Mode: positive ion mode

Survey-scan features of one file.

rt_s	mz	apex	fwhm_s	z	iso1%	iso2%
166	278.027	2.7e3	26	-	-	-
166	343.127	7.5e3	2	-	-	-
166	556.331	3.3e3	3	2	66	-
166	525.866	3.1e3	2	-	-	-
166	724.008	2.8e3	3	3	102	-
166	526.067	2.7e3	2	-	-	-
167	492.648	4.2e3	3	-	-	-
167	793.439	3.9e3	2	-	-	-
167	456.234	3.5e3	2	2	48	-
167	456.483	3.2e3	2	-	-	-
167	416.200	6.6e3	2	-	-	-
167	277.802	4.7e3	2	-	-	-
167	118.122	4.2e3	2	-	-	-
167	492.449	3.4e3	2	-	-	-
167	356.684	3.2e3	2	-	-	-
167	680.354	3.0e3	3	-	-	-
167	248.223	1.5e4	2	1	14	-
167	442.925	6.8e3	2	-	-	-
167	441.786	4.7e3	3	2	54	-
167	663.883	2.8e3	2	2	80	-
167	257.975	4.5e3	8	-	-	-
167	177.955	4.1e3	2	-	-	-
167	882.561	3.5e3	2	1	53	-
168	239.966	6.2e3	14	-	-	-
168	126.989	3.5e3	6	-	-	-
168	555.362	2.8e3	2	-	-	-
168	443.266	8.1e3	2	3	56	-
168	462.252	6.0e3	3	-	-	-
169	215.092	4.7e3	30	-	-	-
169	409.197	3.8e3	2	3	79	-
169	578.304	4.9e3	2	3	96	-
169	273.095	4.9e3	3	-	-	-
169	433.983	3.2e3	2	2	54	-
169	434.231	3.1e3	2	-	-	-
170	476.305	2.1e4	2	1	18	-
170	481.261	1.6e4	2	-	-	-
170	498.944	8.0e3	2	3	80	-
170	629.637	7.9e3	2	3	93	-
170	643.830	3.8e3	3	1	37	-
170	747.909	3.3e3	2	2	83	-
170	459.275	3.2e3	2	-	-	-
170	538.255	2.8e3	2	1	38	-
171	451.993	3.7e3	3	-	-	-
171	451.740	3.4e3	3	2	60	-
171	601.984	3.0e3	2	3	98	-
171	602.312	2.9e3	2	-	-	-
172	538.528	5.7e3	2	-	-	-
172	578.254	5.1e3	2	3	84	-
172	538.278	4.9e3	2	2	81	-
172	554.264	4.3e3	2	3	87	-
172	434.193	6.6e3	2	-	-	-
172	433.941	6.5e3	3	2	61	-
172	455.699	5.6e3	3	2	59	-
172	455.950	5.1e3	2	2	32	-
172	607.262	3.3e3	2	3	92	-
172	848.397	3.0e3	2	-	-	-
172	469.752	1.9e4	2	-	-	-
172	469.501	1.9e4	2	2	55	-
172	625.660	8.7e3	2	3	101	-
172	478.987	2.7e3	2	2	55	-
173	393.954	1.3e4	2	-	-	-
173	402.687	1.0e4	2	2	37	-
173	402.939	8.8e3	2	-	-	-
173	785.392	8.5e3	2	2	91	-
173	536.581	7.9e3	2	3	87	-
173	625.667	7.1e3	3	3	123	-
173	520.802	6.1e3	3	2	59	-
173	470.251	4.4e3	2	-	-	-
173	454.239	3.1e3	3	3	78	-
173	474.908	8.0e3	2	3	96	-
173	516.312	3.4e3	2	-	-	-
173	261.038	3.1e3	3	-	-	-
173	416.248	1.4e4	3	1	21	-
173	588.953	3.3e3	2	3	99	-
174	502.513	5.0e3	2	2	39	-
174	769.891	2.7e3	2	2	76	-
174	681.377	5.3e3	3	2	75	-
174	513.597	4.5e3	2	3	78	-
174	502.266	4.2e3	2	2	73	-
174	598.800	2.9e3	2	2	70	-
174	520.332	1.5e4	2	-	-	-
174	525.287	9.8e3	2	-	-	-
174	462.743	4.7e3	2	2	52	-
174	445.257	4.2e3	3	-	-	-
174	445.005	4.0e3	2	-	-	-
175	224.072	3.8e3	2	-	-	-
175	126.989	3.7e3	1	-	-	-
175	147.035	3.4e3	70	-	-	-
176	604.308	3.2e3	3	-	-	-
176	506.757	1.4e4	2	2	34	-
176	506.507	1.3e4	2	2	60	-
176	564.320	3.8e3	1	2	83	-
176	604.315	2.8e3	3	-	-	-
177	527.320	9.7e3	3	1	29	-
177	675.004	5.3e3	2	3	113	-
177	400.240	9.5e3	2	3	63	-
177	599.846	8.4e3	2	2	62	-
177	239.969	6.6e3	3	-	-	-
177	448.209	9.8e3	2	3	68	-
177	434.219	8.6e3	3	-	-	-
177	433.967	8.6e3	3	2	59	-
177	578.622	4.2e3	4	3	64	-
177	610.844	4.0e3	3	-	-	-
177	514.803	3.8e3	3	2	69	-
178	123.040	1.1e4	122	-	-	-
178	272.933	7.8e3	56	-	-	-
178	168.024	3.5e3	67	-	-	-
178	278.027	2.8e3	4	-	-	-
178	184.002	1.1e4	119	-	-	-
178	564.357	1.0e4	2	1	21	-
178	569.310	6.7e3	2	-	-	-
179	276.126	7.8e3	2	-	-	-
179	705.846	4.5e3	3	2	74	-
179	433.249	3.9e3	3	-	-	-
179	956.737	1.0e4	3	-	-	-
179	956.882	9.8e3	3	-	-	-
179	956.595	9.0e3	3	1	14	-
179	957.024	7.0e3	3	-	-	-
179	279.092	6.4e3	36	-	-	-
179	837.149	5.0e3	3	2	68	-
179	837.269	4.2e3	3	2	51	-
179	638.386	3.7e3	3	1	39	-
179	837.026	3.7e3	4	2	105	-
179	433.497	3.2e3	2	-	-	-
179	957.309	3.2e3	4	-	-	-
179	956.307	2.7e3	3	-	-	-
179	459.978	1.8e4	2	-	-	-
179	468.965	1.2e4	2	-	-	-
179	468.716	1.1e4	3	2	57	-
179	624.615	6.7e3	2	3	110	-
179	956.454	5.9e3	2	-	-	-
179	957.169	5.1e3	2	-	-	-
179	837.398	4.8e3	3	-	-	-
179	917.446	4.4e3	2	1	56	-
179	375.377	3.9e3	2	-	-	-
179	837.017	2.7e3	2	2	142	-
180	523.931	4.4e3	2	-	-	-
180	437.253	4.0e3	3	-	-	-
180	375.577	2.7e3	3	-	-	-
180	183.184	5.0e3	2	-	-	-
180	437.248	4.3e3	3	-	-	-
180	218.974	3.6e3	19	-	-	-
180	436.914	2.7e3	2	-	-	-
181	783.357	3.2e3	2	-	-	-
181	194.154	8.6e3	169	-	-	-
181	151.035	7.7e3	79	-	-	-
181	101.951	7.1e3	1	-	-	-
181	255.945	1.4e4	62	-	-	-
181	126.990	3.8e3	15	-	-	-
182	783.851	1.0e4	2	2	74	-
182	608.383	6.7e3	2	1	24	-
182	535.555	5.1e3	3	3	78	-
182	613.337	3.5e3	2	-	-	-
183	527.317	4.2e3	2	-	-	-
183	553.949	3.8e3	2	3	76	-
183	665.345	2.7e3	3	-	-	-
183	82.014	4.1e3	120	-	-	-
184	457.262	4.7e3	2	-	-	-
184	520.266	3.9e3	2	3	82	-
184	90.526	3.7e3	114	-	-	-
184	457.006	3.6e3	2	2	64	-
184	689.511	5.6e3	2	-	-	-
184	861.384	4.6e3	2	-	-	-
184	861.131	4.5e3	2	2	86	-
184	539.793	3.5e3	3	2	68	-
184	540.038	3.3e3	2	2	39	-
184	587.793	3.0e3	3	-	-	-
184	689.110	8.2e3	2	-	-	-
184	551.694	6.7e3	2	-	-	-
184	689.312	6.3e3	2	-	-	-
184	551.896	5.5e3	2	-	-	-
184	551.494	4.4e3	2	-	-	-
184	688.911	3.0e3	2	-	-	-
184	552.097	2.9e3	2	-	-	-
185	199.188	3.9e3	181	-	-	-
185	689.710	3.6e3	3	-	-	-
185	481.235	1.5e4	2	3	83	-
185	484.244	4.0e3	2	2	51	-
185	370.666	2.7e3	2	-	-	-
185	627.644	5.4e3	3	3	101	-
185	491.730	4.4e3	2	-	-	-
185	736.870	3.7e3	3	2	85	-
185	721.340	3.5e3	2	2	91	-
185	638.386	3.2e3	2	-	-	-
185	556.988	6.2e3	3	3	96	-
185	652.407	4.1e3	2	1	33	-
185	326.067	3.3e3	2	-	-	-
186	675.105	4.6e3	2	-	-	-
186	674.903	4.2e3	3	-	-	-
186	843.374	3.8e3	2	2	87	-
186	675.306	3.5e3	2	-	-	-
186	674.704	2.9e3	2	1	54	-
186	443.009	5.0e3	3	-	-	-
186	442.761	5.6e3	3	-	-	-
186	185.022	4.1e3	7	-	-	-
186	423.571	3.9e3	2	3	68	-
186	443.257	3.1e3	3	-	-	-
186	590.815	2.8e3	2	-	-	-
187	497.213	7.9e3	2	3	80	-
187	243.206	1.1e4	3	1	18	-
187	256.954	2.7e3	30	-	-	-
187	940.512	3.8e3	2	-	-	-
187	506.516	2.8e3	2	-	-	-
187	506.267	2.7e3	3	2	66	-
188	326.826	8.4e3	3	3	51	-
188	489.732	6.9e3	2	2	52	-
188	680.358	4.3e3	2	1	52	-
188	422.549	3.5e3	2	3	64	-
188	936.130	8.3e3	3	-	-	-
188	935.990	7.5e3	3	-	-	-
188	936.271	7.0e3	3	-	-	-
188	935.843	5.6e3	3	-	-	-
188	936.418	5.5e3	3	-	-	-
188	936.555	4.0e3	3	-	-	-
188	935.700	3.5e3	3	1	66	-
189	273.166	1.2e4	4	1	15	-
189	962.707	2.7e3	1	-	-	-
189	545.255	4.5e3	2	-	-	-
189	499.249	3.9e3	3	2	55	-
189	713.420	3.6e3	2	-	-	-
189	545.006	3.5e3	2	-	-	-
189	726.664	2.9e3	1	-	-	-
189	713.687	1.4e4	3	3	108	-
189	217.107	7.6e3	3	-	-	-
189	301.070	2.7e3	2	-	-	-
190	229.142	1.3e4	6	1	12	-
190	260.185	4.2e3	2	-	-	-
190	173.080	3.2e3	3	-	-	-
190	204.105	6.3e3	3	-	-	-
190	358.714	6.0e3	2	2	41	-
190	460.256	4.1e3	3	-	-	-
190	257.979	3.5e3	5	-	-	-
190	394.196	3.2e3	2	-	-	-
190	876.914	2.7e3	4	1	61	-
190	781.733	3.9e3	3	3	79	-
190	527.948	2.7e3	2	3	82	-
191	569.273	1.0e4	3	3	101	-
191	612.880	4.2e3	2	2	78	-
191	185.115	3.3e3	5	-	-	-
192	574.063	8.1e3	3	2	96	-
192	236.999	4.1e3	75	-	-	-
192	574.312	1.2e4	2	-	-	-
192	765.078	5.9e3	2	3	110	-
192	574.809	4.0e3	2	-	-	-
192	583.797	3.4e3	2	-	-	-
192	583.547	2.9e3	3	2	88	-
192	574.563	7.4e3	3	-	-	-
192	239.969	6.6e3	11	-	-	-
192	126.994	3.8e3	2	-	-	-
193	503.784	3.4e3	3	-	-	-
193	188.069	3.3e3	5	-	-	-
193	503.539	2.7e3	2	2	68	-
193	271.117	4.1e3	2	-	-	-
193	126.990	3.5e3	9	-	-	-
194	633.339	4.6e3	3	-	-	-
194	791.425	3.7e3	3	-	-	-
194	573.619	2.8e3	2	3	86	-
194	560.970	9.0e3	2	3	98	-
194	431.708	7.5e3	2	2	56	-
194	633.538	3.9e3	2	-	-	-
194	738.901	3.2e3	2	2	76	-
195	645.343	6.8e3	2	2	99	-
195	496.619	3.7e3	2	-	-	-
195	626.585	2.8e3	3	2	96	-
195	957.141	1.0e4	3	-	-	-
195	956.997	1.0e4	3	-	-	-
195	645.594	9.8e3	2	2	39	-
195	957.286	9.6e3	3	-	-	-
195	957.434	7.8e3	3	-	-	-
195	626.836	5.0e3	2	-	-	-
195	957.568	4.6e3	3	-	-	-
195	860.119	4.0e3	2	3	156	-
195	655.331	3.5e3	2	-	-	-
195	956.712	3.2e3	3	1	96	-
195	655.079	3.1e3	2	2	53	-
196	339.046	2.3e4	3	1	17	10
196	450.040	1.7e4	2	1	21	10
196	215.049	1.3e4	3	-	-	-
196	472.021	8.3e3	3	1	19	-
196	956.853	6.2e3	3	1	33	-
196	411.004	6.1e3	3	-	-	-
196	367.042	3.5e3	2	-	-	-
196	695.960	2.9e3	2	-	-	-
196	696.165	2.9e3	2	-	-	-
196	545.553	2.8e3	2	-	-	-
196	695.758	2.8e3	2	-	-	-
196	389.023	2.7e3	2	-	-	-
196	622.345	3.5e3	2	2	65	-
196	259.203	1.6e4	2	1	14	-
196	666.344	3.6e3	2	2	73	-
196	169.046	3.5e3	53	-	-	-
196	567.294	3.5e3	2	-	-	-
196	406.049	3.1e3	2	-	-	-
197	983.573	3.2e3	2	-	-	-
197	553.781	8.1e3	3	2	33	-
197	626.942	4.4e3	2	-	-	-
197	149.046	4.2e3	3	-	-	-
197	737.699	3.6e3	2	3	117	-
197	627.343	3.0e3	2	-	-	-
197	631.336	1.3e4	2	-	-	-
197	631.088	9.7e3	2	2	100	-
197	203.063	7.6e3	4	-	-	-
197	553.530	6.8e3	3	2	74	-
197	841.114	4.8e3	2	3	140	-
197	627.143	4.0e3	2	-	-	-
197	640.828	3.9e3	2	-	-	-
197	257.979	3.3e3	3	-	-	-
197	783.679	3.3e3	3	-	-	-
197	783.429	2.9e3	2	2	69	-
197	641.075	2.9e3	2	-	-	-
197	626.743	2.9e3	2	-	-	-
198	631.846	4.4e3	2	-	-	-
198	299.112	1.7e4	3	-	-	-
198	443.321	3.5e3	2	-	-	-
198	406.652	3.1e3	2	-	-	-
199	741.705	2.8e3	2	3	87	-
199	285.131	1.7e4	2	1	10	-
199	906.283	9.2e3	4	-	-	-
199	831.010	6.0e3	4	-	-	-
199	557.313	3.7e3	2	-	-	-
199	667.350	2.9e3	4	-	-	-
199	905.917	2.0e4	3	-	-	-
199	906.098	1.9e4	4	-	-	-
199	767.084	9.6e3	3	-	-	-
199	713.725	3.5e3	4	-	-	-
199	944.512	3.0e3	3	-	-	-
200	830.673	2.3e4	4	-	-	-
200	779.701	2.2e4	4	-	-	-
200	712.227	1.9e4	3	-	-	-
200	996.506	1.3e4	4	-	-	-
200	952.522	1.3e4	4	-	-	-
200	830.838	1.3e4	3	-	-	-
200	779.886	1.2e4	4	-	-	-
200	996.609	1.2e4	3	-	-	-
200	664.744	1.1e4	5	-	-	-
200	952.408	1.1e4	3	3	103	-
200	952.854	9.4e3	4	-	-	-
200	849.866	8.9e3	2	-	-	-
200	712.369	8.9e3	4	-	-	-
200	846.568	8.2e3	4	-	-	-
200	664.877	7.3e3	3	-	-	-
200	944.179	6.8e3	3	-	-	-
200	247.086	6.4e3	3	-	-	-
200	850.163	5.0e3	4	-	-	-
200	943.951	4.5e3	4	3	124	-
200	906.463	4.4e3	4	-	-	-
200	944.403	4.3e3	4	-	-	-
200	708.304	4.1e3	3	-	-	-
200	713.835	4.0e3	3	3	97	-
200	942.516	3.8e3	4	-	-	-
200	861.160	3.6e3	4	-	-	-
200	942.289	3.5e3	3	-	-	-
200	909.460	3.5e3	5	-	-	-
200	665.010	3.4e3	2	-	-	-
200	852.062	3.3e3	4	-	-	-
200	752.395	3.1e3	3	-	-	-
200	642.652	3.1e3	3	-	-	-
200	752.646	2.9e3	1	-	-	-
200	712.511	2.8e3	2	-	-	-
200	851.662	2.7e3	3	2	99	-
200	651.209	2.1e4	3	-	-	-
200	766.932	2.1e4	3	-	-	-
200	857.469	2.1e4	4	-	-	-
200	940.181	1.8e4	5	-	-	-
200	714.896	1.4e4	5	-	-	-
200	939.627	1.4e4	4	3	201	-
200	846.469	1.3e4	3	-	-	-
200	952.632	1.3e4	4	-	-	-
200	705.642	1.2e4	3	-	-	-
200	659.828	1.0e4	4	-	-	-
200	651.363	8.9e3	3	-	-	-
200	779.971	7.1e3	3	-	-	-
200	715.070	6.9e3	3	-	-	-
200	771.242	6.3e3	4	-	-	-
200	659.980	5.8e3	5	-	-	-
200	848.265	5.6e3	4	-	-	-
200	772.877	4.8e3	3	-	-	-
200	803.069	3.7e3	2	-	-	-
200	705.810	3.6e3	1	-	-	-
200	604.770	3.6e3	3	-	-	-
200	591.644	3.4e3	2	3	102	-
200	997.010	3.3e3	3	-	-	-
200	848.568	3.0e3	4	-	-	-
200	660.137	3.0e3	3	-	-	-
200	946.400	2.9e3	3	-	-	-
200	651.284	1.3e4	4	-	-	-
200	857.773	8.7e3	4	-	-	-
200	849.763	8.3e3	4	-	-	-
200	772.693	7.9e3	3	-	-	-
200	604.624	5.8e3	3	-	-	-
200	944.064	5.6e3	3	-	-	-
200	713.949	5.4e3	4	-	-	-
200	714.057	4.6e3	4	-	-	-
200	771.421	4.5e3	3	-	-	-
200	651.442	4.2e3	4	-	-	-
200	774.606	4.0e3	4	-	-	-
200	689.018	3.1e3	2	-	-	-
200	707.058	2.7e3	3	-	-	-
201	857.670	1.2e4	4	-	-	-
201	940.518	4.8e3	5	-	-	-
